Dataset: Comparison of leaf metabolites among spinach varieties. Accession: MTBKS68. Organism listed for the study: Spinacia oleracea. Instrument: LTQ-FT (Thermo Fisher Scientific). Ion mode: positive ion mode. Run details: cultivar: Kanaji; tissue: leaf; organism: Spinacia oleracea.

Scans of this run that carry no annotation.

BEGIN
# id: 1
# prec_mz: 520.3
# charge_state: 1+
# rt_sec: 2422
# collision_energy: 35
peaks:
184.1(100); 502.3(63)
END

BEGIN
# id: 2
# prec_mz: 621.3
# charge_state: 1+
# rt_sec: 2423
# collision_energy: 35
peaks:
561.2(100); 593.3(29); 589.2(9); 562.2(6); 533.3(5)
END

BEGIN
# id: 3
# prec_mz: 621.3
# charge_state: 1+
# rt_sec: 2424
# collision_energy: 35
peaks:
561.2(100); 593.2(27); 589.2(10); 562.3(6); 533.2(4)
END

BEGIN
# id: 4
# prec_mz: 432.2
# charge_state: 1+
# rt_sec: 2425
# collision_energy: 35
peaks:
415.1(100); 424.1(5); 413.8(5); 386.2(3); 422.9(3)
END

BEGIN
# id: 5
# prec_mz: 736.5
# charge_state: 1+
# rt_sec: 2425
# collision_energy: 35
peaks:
595.4(100)
END

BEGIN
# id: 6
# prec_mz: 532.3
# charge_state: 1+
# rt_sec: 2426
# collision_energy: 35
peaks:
497.2(100); 353.3(91); 447.2(23); 505.3(21); 261.2(12); 514.3(10); 243.3(9); 515.1(8);
489.4(7); 460.1(6); 513.5(6); 498.5(6); 335.3(5); 461.2(5); 516.4(4); 446.3(4);
479.4(4); 397.4(4); 445.6(4); 303.2(3); 500.0(3)
END

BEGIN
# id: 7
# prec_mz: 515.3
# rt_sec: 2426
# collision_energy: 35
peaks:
497.2(100); 506.0(47); 461.3(47); 353.4(41); 479.2(39); 396.7(35); 497.8(29); 443.3(27);
419.2(24); 483.8(22); 453.3(21); 512.3(19); 385.3(18); 349.6(16); 390.7(16); 487.2(15);
336.5(14); 168.3(13); 499.5(13); 398.8(13); 179.2(12); 486.3(11); 275.5(11); 478.3(11);
434.2(11); 277.2(9); 261.3(9); 243.4(9); 403.2(8); 201.0(7); 370.7(7); 469.2(7);
415.2(7); 257.0(6); 502.5(6); 223.2(6)
END

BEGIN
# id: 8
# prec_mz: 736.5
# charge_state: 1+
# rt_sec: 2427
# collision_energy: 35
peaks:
595.3(100)
END

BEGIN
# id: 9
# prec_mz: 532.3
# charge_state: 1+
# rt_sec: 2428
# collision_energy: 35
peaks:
353.1(100); 497.3(77); 335.2(23); 505.3(20); 447.4(20); 261.3(18); 515.0(14); 450.7(12);
514.2(12); 460.0(6); 501.7(5); 299.3(4); 243.4(4); 419.2(4); 487.3(4); 329.1(3);
427.4(3); 508.8(3)
END

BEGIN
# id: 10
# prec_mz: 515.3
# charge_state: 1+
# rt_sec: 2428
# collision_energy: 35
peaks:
497.3(100); 353.3(33); 350.4(26); 443.4(17); 478.2(17); 492.3(16); 261.2(14); 419.2(14);
399.4(13); 370.7(13); 468.9(13); 395.2(13); 256.5(13); 455.7(11); 503.5(9); 415.0(9);
479.2(8); 461.3(6); 377.4(6); 500.3(6); 402.6(5); 473.3(5); 453.4(5); 423.3(5);
502.3(4); 366.2(4); 508.4(4); 433.8(4); 187.4(4); 480.2(3); 382.1(3); 215.1(3)
END

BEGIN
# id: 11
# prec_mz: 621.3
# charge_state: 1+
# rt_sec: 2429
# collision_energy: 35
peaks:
561.3(100); 593.3(27); 589.2(9); 562.2(6); 533.2(5)
END

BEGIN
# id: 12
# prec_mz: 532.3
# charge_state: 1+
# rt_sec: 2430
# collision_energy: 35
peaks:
497.0(100); 353.3(95); 335.3(25); 261.3(19); 447.4(13); 514.6(12); 513.7(9); 505.4(8);
473.1(7); 504.5(7); 243.4(6); 462.0(5); 483.7(5); 459.3(5); 479.4(4); 396.7(3);
433.5(3)
END

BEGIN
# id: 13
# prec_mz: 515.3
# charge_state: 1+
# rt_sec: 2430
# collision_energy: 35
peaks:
497.3(100); 506.2(32); 353.3(31); 342.0(17); 502.3(17); 405.3(16); 469.2(16); 381.2(15);
351.0(14); 443.1(14); 418.9(14); 479.3(14); 461.4(11); 403.6(11); 484.1(10); 485.4(10);
382.3(10); 396.6(10); 303.2(7); 359.8(7); 478.7(7); 424.1(7); 295.0(7); 232.8(6);
347.0(5); 317.4(5); 423.3(5); 335.1(5); 444.2(4); 456.9(4); 209.5(4); 321.2(4);
229.3(4); 319.1(4); 181.4(4); 395.3(4)
END

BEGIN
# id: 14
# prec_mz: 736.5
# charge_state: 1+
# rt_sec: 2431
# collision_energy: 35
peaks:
595.4(100)
END

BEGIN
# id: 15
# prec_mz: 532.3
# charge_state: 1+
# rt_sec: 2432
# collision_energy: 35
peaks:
497.3(100); 353.3(90); 447.3(39); 505.3(33); 514.4(25); 243.4(13); 509.1(11); 352.6(10);
335.5(8); 473.5(8); 416.3(8); 261.0(7); 515.2(7); 446.1(6); 504.1(5); 402.5(4);
502.5(4); 177.2(3); 393.6(3)
END

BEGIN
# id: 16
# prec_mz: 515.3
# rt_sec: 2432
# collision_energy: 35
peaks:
497.2(100); 419.4(44); 350.3(32); 478.7(31); 466.4(27); 487.4(24); 453.9(20); 505.9(20);
396.5(20); 353.2(19); 461.1(19); 386.6(19); 449.7(18); 243.2(17); 486.5(16); 502.4(15);
368.1(15); 279.5(14); 479.6(14); 416.8(13); 381.8(12); 261.3(12); 437.1(11); 349.6(11);
501.4(10); 269.5(7); 240.4(7); 321.2(6); 319.2(6); 335.3(6); 184.1(6); 260.2(5);
425.2(5); 171.4(5); 455.2(5); 292.5(5)
END

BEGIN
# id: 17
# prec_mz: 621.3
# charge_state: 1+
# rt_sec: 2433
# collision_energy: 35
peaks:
561.3(100); 593.2(26); 589.2(9); 562.3(7); 533.3(5)
END

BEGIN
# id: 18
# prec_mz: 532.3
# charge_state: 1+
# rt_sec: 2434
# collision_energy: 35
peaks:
497.2(100); 353.2(86); 505.2(41); 261.3(21); 447.0(21); 514.7(14); 460.2(12); 501.6(10);
459.5(9); 473.2(9); 335.4(8); 423.2(8); 391.8(7); 448.9(7); 513.7(7); 486.5(6);
378.1(6); 419.2(5); 276.5(4); 446.2(3); 411.3(3); 324.3(3)
END

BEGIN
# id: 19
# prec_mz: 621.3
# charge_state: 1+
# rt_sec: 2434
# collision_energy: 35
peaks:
561.3(100); 593.3(29); 589.2(11); 562.2(7); 533.2(5)
END

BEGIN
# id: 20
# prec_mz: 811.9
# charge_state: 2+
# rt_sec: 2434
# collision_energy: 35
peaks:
737.5(100); 736.8(64); 681.0(58); 680.1(33); 788.8(28); 723.2(20); 667.0(18); 1166.5(18);
1165.5(14); 1223.5(10); 738.3(10); 794.1(9); 1067.4(8); 789.5(8); 1066.4(7); 1222.5(7);
1164.5(7); 666.1(6); 728.2(6); 995.2(5); 996.4(4); 682.1(4); 802.2(4); 1065.4(4);
728.9(3); 539.1(3)
END

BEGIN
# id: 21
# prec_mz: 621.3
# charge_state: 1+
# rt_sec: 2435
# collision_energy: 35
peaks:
561.3(100); 593.3(29); 589.2(9); 562.3(7); 533.3(4)
END

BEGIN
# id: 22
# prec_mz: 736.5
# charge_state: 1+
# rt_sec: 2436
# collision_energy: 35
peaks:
595.3(100)
END

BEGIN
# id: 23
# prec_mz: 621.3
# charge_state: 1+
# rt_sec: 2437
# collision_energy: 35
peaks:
561.2(100); 593.3(31); 589.1(10); 562.3(7); 533.2(6); 529.2(3)
END

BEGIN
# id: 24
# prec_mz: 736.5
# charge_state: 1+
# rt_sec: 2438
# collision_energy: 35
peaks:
595.4(100)
END

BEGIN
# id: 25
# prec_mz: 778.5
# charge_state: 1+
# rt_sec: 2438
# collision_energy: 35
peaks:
649.6(100); 478.4(73); 502.3(64); 479.3(35); 503.4(21); 521.5(19); 650.4(19); 637.4(14);
500.5(12); 480.4(11); 509.6(8); 700.3(6); 575.4(6); 576.7(5); 420.1(5); 664.5(5);
616.8(4); 722.5(4); 702.2(4); 332.7(4); 518.4(3); 713.6(3)
END

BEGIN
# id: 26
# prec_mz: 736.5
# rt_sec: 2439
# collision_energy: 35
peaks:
595.4(100)
END

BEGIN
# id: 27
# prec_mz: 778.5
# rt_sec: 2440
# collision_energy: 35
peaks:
649.6(100); 478.2(75); 502.4(48); 479.4(27); 650.3(26); 637.8(26); 760.5(12); 638.5(10);
503.5(10); 575.5(9); 500.3(8); 521.5(7); 738.6(7); 518.4(6); 522.4(6); 748.7(5);
418.9(5); 550.6(5); 480.5(4); 490.3(4); 419.6(4); 576.6(4); 680.8(3); 577.7(3)
END

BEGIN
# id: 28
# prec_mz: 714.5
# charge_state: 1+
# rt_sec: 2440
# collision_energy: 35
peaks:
573.4(100)
END

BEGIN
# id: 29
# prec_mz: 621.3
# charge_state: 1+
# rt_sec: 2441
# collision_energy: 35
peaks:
561.2(100); 593.2(27); 589.2(10); 562.2(7); 533.2(5)
END

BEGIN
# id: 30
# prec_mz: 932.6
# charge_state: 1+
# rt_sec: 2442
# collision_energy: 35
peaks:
535.2(100); 820.7(93); 915.4(85); 693.4(62); 557.1(50); 818.9(42); 526.4(38); 830.4(34);
914.7(31); 385.0(26); 560.3(23); 737.4(20)
END
